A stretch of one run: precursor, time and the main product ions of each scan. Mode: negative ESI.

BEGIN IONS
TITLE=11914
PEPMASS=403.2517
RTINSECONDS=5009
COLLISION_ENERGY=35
359.278 27
357.301 100
339.307 54
END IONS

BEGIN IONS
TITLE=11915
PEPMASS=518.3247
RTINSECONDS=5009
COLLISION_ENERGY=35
482.122 5
279.235 100
END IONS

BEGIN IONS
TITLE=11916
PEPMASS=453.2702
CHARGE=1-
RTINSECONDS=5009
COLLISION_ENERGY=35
435.135 8
407.344 100
END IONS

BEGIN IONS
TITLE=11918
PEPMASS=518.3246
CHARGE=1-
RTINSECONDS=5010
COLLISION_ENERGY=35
279.341 100
256.077 4
END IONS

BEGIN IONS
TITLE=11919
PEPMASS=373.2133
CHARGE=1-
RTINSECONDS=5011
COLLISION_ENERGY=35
355.316 31
329.215 6
327.311 100
288.322 7
END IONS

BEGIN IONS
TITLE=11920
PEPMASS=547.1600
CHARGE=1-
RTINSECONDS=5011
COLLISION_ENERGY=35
529.377 67
525.955 29
512.005 28
501.389 100
475.318 39
472.443 25
462.899 41
420.260 44
335.386 25
199.072 16
END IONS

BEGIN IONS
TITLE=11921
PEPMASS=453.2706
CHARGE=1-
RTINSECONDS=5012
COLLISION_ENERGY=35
435.148 5
407.357 100
END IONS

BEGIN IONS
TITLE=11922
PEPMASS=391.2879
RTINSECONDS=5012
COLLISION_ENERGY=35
375.362 6
373.439 58
355.085 7
345.277 100
337.003 8
331.175 6
327.322 30
299.010 4
283.146 21
END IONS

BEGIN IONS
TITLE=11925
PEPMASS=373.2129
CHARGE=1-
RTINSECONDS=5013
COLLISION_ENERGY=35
355.306 22
345.241 7
337.135 6
329.205 7
327.241 100
END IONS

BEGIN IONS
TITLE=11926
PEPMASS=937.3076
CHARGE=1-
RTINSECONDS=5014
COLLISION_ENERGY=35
867.879 6
817.138 7
799.187 100
625.282 5
487.305 7
END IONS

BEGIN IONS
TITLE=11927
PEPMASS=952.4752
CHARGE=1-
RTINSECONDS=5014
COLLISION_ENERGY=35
934.226 28
908.315 60
856.570 23
846.746 29
832.146 100
814.347 76
787.257 27
786.244 28
710.345 100
306.166 65
END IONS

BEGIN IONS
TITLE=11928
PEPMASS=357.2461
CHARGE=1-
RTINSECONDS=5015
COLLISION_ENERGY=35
341.324 9
339.334 100
323.351 10
299.225 4
285.296 4
271.291 6
243.258 6
241.148 4
149.015 5
END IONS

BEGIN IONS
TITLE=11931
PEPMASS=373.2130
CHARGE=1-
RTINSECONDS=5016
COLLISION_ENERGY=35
355.230 33
329.192 9
327.181 100
END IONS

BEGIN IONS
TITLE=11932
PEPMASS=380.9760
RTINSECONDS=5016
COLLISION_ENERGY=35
366.303 4
337.102 55
334.246 6
321.075 5
261.075 30
231.111 4
217.095 100
119.057 5
END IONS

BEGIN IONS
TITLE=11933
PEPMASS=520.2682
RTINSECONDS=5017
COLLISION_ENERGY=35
502.655 6
501.605 10
484.114 9
474.164 5
433.330 100
281.332 6
279.327 8
152.980 12
END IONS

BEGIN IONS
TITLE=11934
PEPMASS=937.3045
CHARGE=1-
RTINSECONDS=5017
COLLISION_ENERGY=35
919.712 6
905.973 8
817.218 15
799.296 100
661.400 7
625.415 12
607.423 5
503.210 5
487.414 7
486.807 6
END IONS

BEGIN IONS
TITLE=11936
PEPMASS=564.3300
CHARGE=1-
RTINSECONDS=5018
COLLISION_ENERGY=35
504.329 100
END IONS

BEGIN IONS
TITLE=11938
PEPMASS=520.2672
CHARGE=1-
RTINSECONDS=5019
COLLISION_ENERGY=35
501.416 7
433.250 100
281.279 4
280.303 14
279.332 11
153.039 7
END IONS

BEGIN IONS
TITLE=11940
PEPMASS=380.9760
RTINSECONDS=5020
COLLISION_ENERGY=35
363.365 15
340.897 5
337.152 44
317.111 5
306.816 6
260.896 25
230.839 12
217.094 100
169.100 8
118.963 7
END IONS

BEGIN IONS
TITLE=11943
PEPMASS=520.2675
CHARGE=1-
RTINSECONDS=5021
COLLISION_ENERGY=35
433.346 100
280.318 10
279.278 7
153.007 9
END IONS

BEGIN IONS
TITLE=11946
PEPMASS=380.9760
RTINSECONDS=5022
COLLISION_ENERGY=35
362.706 10
353.404 7
342.118 8
336.966 53
321.127 8
260.867 13
231.029 8
217.117 100
169.058 13
118.935 21
END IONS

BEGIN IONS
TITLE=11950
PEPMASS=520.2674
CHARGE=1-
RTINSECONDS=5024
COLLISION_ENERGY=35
467.383 4
434.309 100
433.430 33
152.945 11
END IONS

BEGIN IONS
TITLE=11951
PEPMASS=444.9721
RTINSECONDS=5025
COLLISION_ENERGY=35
381.061 100
END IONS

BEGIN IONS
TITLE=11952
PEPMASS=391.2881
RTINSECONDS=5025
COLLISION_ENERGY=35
373.982 7
373.204 35
347.300 18
345.378 100
344.728 17
337.365 8
263.224 5
243.265 4
END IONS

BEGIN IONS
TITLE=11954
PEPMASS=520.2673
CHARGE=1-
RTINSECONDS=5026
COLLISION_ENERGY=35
434.400 100
433.359 35
152.925 11
END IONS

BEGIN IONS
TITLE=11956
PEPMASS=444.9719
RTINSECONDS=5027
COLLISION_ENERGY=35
381.039 100
END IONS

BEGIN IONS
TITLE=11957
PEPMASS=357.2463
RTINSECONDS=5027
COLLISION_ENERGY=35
341.258 15
339.272 100
323.289 12
299.324 5
271.276 4
229.230 5
215.248 4
END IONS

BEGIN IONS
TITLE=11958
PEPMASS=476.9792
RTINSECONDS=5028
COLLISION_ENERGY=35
461.417 5
459.507 7
413.072 53
393.055 100
279.291 25
END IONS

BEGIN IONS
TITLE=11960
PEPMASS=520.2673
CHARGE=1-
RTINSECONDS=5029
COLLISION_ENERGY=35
434.312 100
433.331 30
152.980 10
END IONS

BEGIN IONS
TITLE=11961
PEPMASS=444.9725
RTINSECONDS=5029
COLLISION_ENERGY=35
381.096 100
END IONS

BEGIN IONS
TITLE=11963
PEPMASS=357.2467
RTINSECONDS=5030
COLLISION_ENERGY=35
341.288 7
339.339 100
323.276 19
313.266 5
299.133 4
285.200 8
271.228 7
215.126 6
END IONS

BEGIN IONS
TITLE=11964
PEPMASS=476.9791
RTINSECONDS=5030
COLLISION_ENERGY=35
433.085 7
413.061 43
393.044 100
344.107 5
316.290 6
272.239 5
END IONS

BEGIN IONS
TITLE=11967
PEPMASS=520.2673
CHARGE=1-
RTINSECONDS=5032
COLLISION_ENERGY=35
504.454 6
484.188 10
435.304 100
434.255 34
433.253 12
154.915 5
152.940 7
END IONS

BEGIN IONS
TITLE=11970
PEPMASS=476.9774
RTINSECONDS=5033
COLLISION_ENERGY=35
461.505 8
459.434 4
444.066 5
432.759 6
413.147 52
393.002 100
343.844 5
279.291 23
END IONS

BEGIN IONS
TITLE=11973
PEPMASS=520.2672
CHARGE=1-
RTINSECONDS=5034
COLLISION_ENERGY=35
435.375 100
434.362 47
433.244 24
152.999 8
END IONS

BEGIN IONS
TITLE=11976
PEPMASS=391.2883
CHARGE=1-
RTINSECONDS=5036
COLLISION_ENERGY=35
377.075 5
373.362 29
371.121 6
345.237 100
331.774 4
327.291 19
194.115 5
END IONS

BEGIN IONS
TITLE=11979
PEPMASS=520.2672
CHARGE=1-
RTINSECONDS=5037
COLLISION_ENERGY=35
435.390 100
434.322 21
433.266 9
152.959 8
END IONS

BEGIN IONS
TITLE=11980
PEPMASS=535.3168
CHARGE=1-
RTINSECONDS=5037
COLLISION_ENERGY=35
517.172 6
491.476 100
389.348 6
END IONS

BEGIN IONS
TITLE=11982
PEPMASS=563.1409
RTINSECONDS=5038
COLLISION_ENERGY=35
431.290 22
269.078 100
END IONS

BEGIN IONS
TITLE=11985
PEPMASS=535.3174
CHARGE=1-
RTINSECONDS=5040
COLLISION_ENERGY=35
499.347 5
491.424 100
489.327 4
END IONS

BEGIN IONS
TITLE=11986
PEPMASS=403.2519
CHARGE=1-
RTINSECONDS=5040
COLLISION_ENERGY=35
397.076 7
387.445 21
385.179 56
359.416 37
357.216 100
341.376 7
339.212 62
325.071 5
316.213 5
177.941 8
END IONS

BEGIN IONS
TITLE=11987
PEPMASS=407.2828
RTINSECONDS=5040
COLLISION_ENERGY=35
389.353 100
343.287 9
END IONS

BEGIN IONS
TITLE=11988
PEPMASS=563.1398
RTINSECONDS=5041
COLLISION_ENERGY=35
519.387 5
443.340 7
431.273 22
269.169 100
END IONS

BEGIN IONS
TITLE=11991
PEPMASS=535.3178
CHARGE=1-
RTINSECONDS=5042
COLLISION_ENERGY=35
517.353 7
508.146 6
499.327 8
498.407 4
491.432 100
489.434 7
341.743 7
END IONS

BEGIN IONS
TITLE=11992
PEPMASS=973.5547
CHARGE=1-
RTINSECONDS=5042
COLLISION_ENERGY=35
955.586 29
929.467 52
927.871 32
911.452 60
869.123 27
836.020 100
827.944 52
791.500 81
586.452 36
442.260 93
END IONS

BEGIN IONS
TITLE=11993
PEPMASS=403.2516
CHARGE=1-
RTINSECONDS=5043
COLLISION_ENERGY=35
387.188 16
385.458 43
375.351 6
371.365 9
361.297 9
359.394 24
357.124 73
343.138 7
339.245 100
323.292 9
END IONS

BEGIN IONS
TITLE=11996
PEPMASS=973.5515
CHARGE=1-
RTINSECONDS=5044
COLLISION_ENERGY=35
954.980 29
937.787 66
935.560 32
913.911 100
871.779 24
870.036 18
841.554 18
839.356 38
782.536 23
416.904 53
END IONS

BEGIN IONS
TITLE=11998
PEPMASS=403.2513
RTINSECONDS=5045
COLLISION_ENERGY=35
386.748 22
385.400 62
375.455 16
359.373 37
357.117 100
343.117 17
339.324 90
323.401 26
317.228 14
315.026 10
END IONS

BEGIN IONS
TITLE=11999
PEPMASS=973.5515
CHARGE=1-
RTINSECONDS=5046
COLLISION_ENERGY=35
955.042 70
936.619 93
914.779 85
902.803 97
830.210 100
826.181 66
630.135 99
563.449 90
453.155 76
306.191 62
END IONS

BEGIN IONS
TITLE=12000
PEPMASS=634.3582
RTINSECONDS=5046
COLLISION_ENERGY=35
616.321 100
603.927 6
590.265 20
587.935 12
558.491 23
550.260 10
547.904 6
538.420 14
471.490 12
452.234 14
END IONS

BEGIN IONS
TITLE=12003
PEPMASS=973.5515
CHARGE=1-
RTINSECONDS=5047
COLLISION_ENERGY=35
958.733 74
955.808 100
954.836 47
913.485 85
905.119 52
762.882 30
639.323 45
452.174 36
450.381 31
352.936 41
END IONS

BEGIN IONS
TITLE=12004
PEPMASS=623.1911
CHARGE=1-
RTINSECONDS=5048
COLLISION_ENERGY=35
503.203 100
459.205 32
339.169 7
END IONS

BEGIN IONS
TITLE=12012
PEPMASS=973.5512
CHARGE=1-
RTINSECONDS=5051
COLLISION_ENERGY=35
956.366 100
953.112 15
928.455 26
897.853 27
886.815 42
836.409 12
715.968 13
649.521 23
501.373 24
488.321 17
END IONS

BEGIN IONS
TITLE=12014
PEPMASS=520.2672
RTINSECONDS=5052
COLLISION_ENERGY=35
433.288 100
152.988 7
END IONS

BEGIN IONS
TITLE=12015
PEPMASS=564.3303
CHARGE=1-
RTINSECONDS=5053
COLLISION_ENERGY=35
504.356 100
270.186 5
END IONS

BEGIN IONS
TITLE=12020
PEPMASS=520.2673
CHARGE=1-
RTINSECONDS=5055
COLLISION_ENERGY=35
433.300 100
152.964 8
END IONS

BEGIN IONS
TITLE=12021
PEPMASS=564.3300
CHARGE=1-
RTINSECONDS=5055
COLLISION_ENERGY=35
504.413 100
END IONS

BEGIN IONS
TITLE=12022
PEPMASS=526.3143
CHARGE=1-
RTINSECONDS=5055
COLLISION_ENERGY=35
509.311 4
466.374 100
END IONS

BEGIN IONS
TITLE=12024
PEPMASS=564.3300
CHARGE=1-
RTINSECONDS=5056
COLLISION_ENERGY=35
505.406 100
504.451 9
END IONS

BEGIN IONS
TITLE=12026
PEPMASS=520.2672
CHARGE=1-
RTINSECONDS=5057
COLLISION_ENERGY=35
452.398 5
433.281 100
153.016 5
END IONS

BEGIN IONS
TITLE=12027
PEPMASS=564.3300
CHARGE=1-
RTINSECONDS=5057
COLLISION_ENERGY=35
504.373 100
END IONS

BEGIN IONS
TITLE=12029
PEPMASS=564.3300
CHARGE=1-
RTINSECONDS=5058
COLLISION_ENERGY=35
505.374 100
END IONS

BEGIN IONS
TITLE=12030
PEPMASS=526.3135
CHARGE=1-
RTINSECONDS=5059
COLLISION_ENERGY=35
466.452 100
452.448 5
END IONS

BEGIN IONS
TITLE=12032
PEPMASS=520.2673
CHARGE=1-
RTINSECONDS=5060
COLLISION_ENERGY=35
453.393 5
434.305 100
433.331 34
152.966 13
END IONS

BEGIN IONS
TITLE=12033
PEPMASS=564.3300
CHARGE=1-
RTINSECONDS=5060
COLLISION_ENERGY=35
505.389 100
504.290 11
END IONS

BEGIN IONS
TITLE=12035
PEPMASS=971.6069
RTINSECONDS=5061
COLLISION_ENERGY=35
949.369 9
452.310 100
END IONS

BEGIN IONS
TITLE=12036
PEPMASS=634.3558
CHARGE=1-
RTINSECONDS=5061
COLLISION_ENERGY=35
620.350 16
617.855 14
616.249 100
606.384 20
587.973 22
519.289 11
481.453 16
452.266 65
294.116 12
207.081 14
END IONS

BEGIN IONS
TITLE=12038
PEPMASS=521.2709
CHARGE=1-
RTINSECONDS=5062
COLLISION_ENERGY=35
453.378 6
434.376 100
433.267 37
152.899 7
END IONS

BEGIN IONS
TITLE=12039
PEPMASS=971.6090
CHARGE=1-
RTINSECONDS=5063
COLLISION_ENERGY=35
452.413 100
END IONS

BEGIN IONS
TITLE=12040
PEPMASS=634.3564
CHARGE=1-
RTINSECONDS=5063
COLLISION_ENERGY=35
616.253 65
612.347 19
603.084 22
590.632 15
572.263 17
558.689 17
538.518 14
469.202 15
452.468 100
417.048 21
END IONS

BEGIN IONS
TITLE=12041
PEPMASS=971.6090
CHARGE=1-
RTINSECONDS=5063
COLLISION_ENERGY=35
938.676 5
853.467 6
733.459 5
701.304 4
453.290 80
452.259 100
306.312 7
END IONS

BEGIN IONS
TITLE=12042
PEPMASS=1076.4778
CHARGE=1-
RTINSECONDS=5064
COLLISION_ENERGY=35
1058.164 26
1014.350 57
919.889 76
771.436 100
769.448 43
750.256 66
646.055 76
581.246 29
END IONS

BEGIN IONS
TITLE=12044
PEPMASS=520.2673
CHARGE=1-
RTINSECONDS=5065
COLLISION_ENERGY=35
434.340 100
433.404 23
152.979 9
END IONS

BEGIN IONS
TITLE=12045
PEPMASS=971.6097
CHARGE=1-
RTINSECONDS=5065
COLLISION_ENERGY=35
452.305 100
END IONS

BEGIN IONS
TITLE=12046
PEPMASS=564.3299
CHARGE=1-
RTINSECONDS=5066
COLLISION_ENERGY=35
506.467 100
505.607 27
504.428 10
END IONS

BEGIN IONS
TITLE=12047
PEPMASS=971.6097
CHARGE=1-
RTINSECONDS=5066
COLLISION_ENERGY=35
790.410 5
598.448 4
453.365 52
452.310 100
END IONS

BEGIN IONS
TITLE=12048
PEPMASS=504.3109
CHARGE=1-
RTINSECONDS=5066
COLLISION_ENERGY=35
279.277 100
END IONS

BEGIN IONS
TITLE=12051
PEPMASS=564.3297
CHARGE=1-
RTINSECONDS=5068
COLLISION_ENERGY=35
506.473 100
505.534 23
504.335 10
END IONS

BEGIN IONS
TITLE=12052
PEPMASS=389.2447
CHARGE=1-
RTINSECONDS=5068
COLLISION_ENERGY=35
373.324 18
372.331 17
371.324 100
343.232 9
END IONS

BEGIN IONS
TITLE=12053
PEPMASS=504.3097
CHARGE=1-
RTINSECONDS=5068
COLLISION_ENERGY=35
279.238 100
END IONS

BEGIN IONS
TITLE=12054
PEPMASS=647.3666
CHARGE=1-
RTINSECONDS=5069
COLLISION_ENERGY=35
504.415 100
END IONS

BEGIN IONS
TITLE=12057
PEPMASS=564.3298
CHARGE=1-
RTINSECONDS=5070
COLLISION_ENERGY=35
506.380 100
505.501 26
504.324 11
END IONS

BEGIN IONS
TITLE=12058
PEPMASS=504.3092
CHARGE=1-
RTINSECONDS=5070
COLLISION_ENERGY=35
279.278 100
END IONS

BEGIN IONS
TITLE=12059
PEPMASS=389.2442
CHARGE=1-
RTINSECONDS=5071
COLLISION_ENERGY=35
373.376 18
372.345 19
371.292 100
343.298 14
END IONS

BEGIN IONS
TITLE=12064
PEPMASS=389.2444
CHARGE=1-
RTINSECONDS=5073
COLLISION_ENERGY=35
373.344 12
372.343 14
371.308 100
345.207 5
343.336 16
342.687 5
END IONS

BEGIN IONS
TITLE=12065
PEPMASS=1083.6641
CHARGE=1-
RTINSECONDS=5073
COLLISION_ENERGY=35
1049.487 54
964.216 100
954.255 88
888.045 49
797.665 59
752.939 66
751.801 95
629.579 97
623.518 48
564.116 51
END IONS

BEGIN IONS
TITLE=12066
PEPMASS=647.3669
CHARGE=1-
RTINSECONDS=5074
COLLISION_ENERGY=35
504.385 100
END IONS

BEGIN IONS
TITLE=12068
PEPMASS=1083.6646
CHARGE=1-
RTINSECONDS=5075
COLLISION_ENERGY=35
1061.259 22
1039.729 100
1037.550 8
945.238 21
777.474 15
769.425 68
753.416 67
724.374 11
640.527 36
607.330 24
END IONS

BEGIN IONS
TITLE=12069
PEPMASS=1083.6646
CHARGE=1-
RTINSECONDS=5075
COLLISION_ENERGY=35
1042.248 76
1035.941 53
1025.124 45
955.506 100
947.296 68
748.712 36
664.402 86
565.334 69
517.448 49
486.256 89
END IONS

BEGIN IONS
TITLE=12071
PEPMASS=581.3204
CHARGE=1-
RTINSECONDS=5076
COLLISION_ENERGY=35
566.113 12
563.367 13
537.241 7
504.473 100
465.521 4
415.289 12
315.274 6
END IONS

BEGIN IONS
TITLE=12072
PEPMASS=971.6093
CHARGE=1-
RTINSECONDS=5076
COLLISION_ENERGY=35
958.388 6
898.605 8
853.373 17
839.099 5
809.512 6
692.316 9
671.314 14
491.386 5
453.421 73
452.297 100
END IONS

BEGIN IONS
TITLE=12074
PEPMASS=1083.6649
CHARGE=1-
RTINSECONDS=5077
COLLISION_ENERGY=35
1065.511 14
1001.702 84
979.668 24
963.342 54
953.103 67
945.132 35
771.239 100
562.977 41
END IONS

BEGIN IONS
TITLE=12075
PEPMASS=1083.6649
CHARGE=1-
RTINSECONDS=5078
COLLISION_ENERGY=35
1062.568 98
1018.889 68
1003.085 100
921.562 22
826.377 46
808.513 45
679.755 37
538.303 41
496.202 28
END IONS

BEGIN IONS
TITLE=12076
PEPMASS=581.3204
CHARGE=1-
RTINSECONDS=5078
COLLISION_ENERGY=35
537.610 8
507.915 5
505.788 5
504.464 100
497.455 5
437.452 5
END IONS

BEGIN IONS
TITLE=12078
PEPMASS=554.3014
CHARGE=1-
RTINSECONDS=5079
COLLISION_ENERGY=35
538.679 8
508.371 26
504.356 100
452.470 11
287.026 5
END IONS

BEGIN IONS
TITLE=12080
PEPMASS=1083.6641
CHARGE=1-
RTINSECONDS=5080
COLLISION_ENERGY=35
1071.244 40
1070.251 37
1066.282 79
1052.181 98
1048.674 62
1039.544 25
946.475 50
803.435 100
751.797 36
516.794 48
END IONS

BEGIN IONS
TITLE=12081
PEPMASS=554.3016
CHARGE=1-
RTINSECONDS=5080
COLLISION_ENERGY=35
504.404 100
492.865 8
470.069 6
404.947 5
END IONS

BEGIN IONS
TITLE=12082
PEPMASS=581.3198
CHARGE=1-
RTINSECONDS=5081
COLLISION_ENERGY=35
521.440 5
519.360 7
504.504 100
295.308 4
END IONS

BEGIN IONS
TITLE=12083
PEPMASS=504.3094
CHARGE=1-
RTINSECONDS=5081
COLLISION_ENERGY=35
280.245 57
279.247 100
END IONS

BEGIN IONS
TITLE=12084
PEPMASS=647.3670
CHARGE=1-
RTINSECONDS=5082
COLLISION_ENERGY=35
588.462 4
564.355 59
505.376 100
504.393 72
279.196 5
END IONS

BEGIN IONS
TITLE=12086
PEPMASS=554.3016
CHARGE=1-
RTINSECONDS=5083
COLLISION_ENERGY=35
536.065 22
526.587 6
517.589 6
511.216 11
504.418 100
479.242 6
446.330 4
END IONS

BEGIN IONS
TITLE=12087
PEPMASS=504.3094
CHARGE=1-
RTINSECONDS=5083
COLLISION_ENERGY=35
280.352 38
279.306 100
END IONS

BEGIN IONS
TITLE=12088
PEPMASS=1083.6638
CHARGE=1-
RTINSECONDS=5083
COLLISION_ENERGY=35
1067.482 18
1063.282 57
1049.400 87
1041.002 46
994.321 100
833.257 51
827.284 29
820.953 25
591.333 84
486.574 25
END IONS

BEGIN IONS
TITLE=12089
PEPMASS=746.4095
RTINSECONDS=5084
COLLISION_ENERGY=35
732.551 23
728.519 100
702.397 63
700.741 71
684.648 27
661.954 45
601.797 22
510.286 39
424.290 38
411.346 76
END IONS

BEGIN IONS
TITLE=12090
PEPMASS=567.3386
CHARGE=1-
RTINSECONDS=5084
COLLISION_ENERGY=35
507.408 100
506.380 32
505.319 32
END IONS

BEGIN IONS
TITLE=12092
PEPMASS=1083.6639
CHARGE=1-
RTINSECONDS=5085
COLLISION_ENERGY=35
1070.329 39
996.813 48
937.247 100
922.158 49
911.536 24
909.319 58
826.252 25
709.393 40
562.114 20
504.165 54
END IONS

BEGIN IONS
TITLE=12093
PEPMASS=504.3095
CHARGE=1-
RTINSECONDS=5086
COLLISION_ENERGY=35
280.263 38
279.281 100
END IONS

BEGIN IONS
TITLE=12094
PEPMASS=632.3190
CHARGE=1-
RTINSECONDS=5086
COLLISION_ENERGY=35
614.333 100
609.474 31
572.286 61
569.669 30
564.048 41
504.793 24
476.414 25
456.311 36
402.981 34
272.049 41
END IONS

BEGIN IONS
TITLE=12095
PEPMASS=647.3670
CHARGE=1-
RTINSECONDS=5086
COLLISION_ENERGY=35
630.220 4
564.274 59
505.451 100
504.399 65
455.128 5
280.336 8
END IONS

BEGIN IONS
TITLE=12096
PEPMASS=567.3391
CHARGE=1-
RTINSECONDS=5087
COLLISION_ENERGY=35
507.402 100
506.309 25
505.348 18
END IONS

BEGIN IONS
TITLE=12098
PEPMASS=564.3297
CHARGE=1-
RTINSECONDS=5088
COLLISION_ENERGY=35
504.380 100
END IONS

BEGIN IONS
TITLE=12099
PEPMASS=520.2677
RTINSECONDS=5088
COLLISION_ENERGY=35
501.402 5
433.296 100
153.025 7
END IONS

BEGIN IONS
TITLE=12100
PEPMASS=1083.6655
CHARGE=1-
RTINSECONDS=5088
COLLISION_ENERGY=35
1068.451 44
1000.489 66
947.149 100
937.259 28
919.172 45
910.574 50
873.577 20
826.190 49
767.107 49
671.149 96
END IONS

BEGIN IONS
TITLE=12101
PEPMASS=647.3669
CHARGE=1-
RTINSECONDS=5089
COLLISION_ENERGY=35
604.408 4
594.854 7
588.323 12
564.219 69
505.513 100
504.433 39
END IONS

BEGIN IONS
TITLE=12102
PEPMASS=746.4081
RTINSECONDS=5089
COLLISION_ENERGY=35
702.529 77
701.807 35
686.429 18
681.875 100
632.321 37
615.484 34
590.203 26
562.605 21
550.945 23
328.019 21
END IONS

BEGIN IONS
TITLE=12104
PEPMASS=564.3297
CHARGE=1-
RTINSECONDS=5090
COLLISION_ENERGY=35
504.377 100
END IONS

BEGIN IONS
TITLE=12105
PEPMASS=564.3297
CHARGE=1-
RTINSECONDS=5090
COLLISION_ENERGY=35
505.346 100
504.407 61
END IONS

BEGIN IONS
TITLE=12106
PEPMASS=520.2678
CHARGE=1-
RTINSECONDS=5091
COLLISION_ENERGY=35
502.525 6
501.395 5
433.359 100
152.930 6
END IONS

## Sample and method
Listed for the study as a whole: Petroselinum crispum, blank sample
Acquired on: LTQ-FT (Thermo Fisher Scientific)
Sample: treatment: cultivation shelf grown; tissue: root; cultivar: Paramount; organism: Petroselinum crispum
Data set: LC-MS analysis of parsley
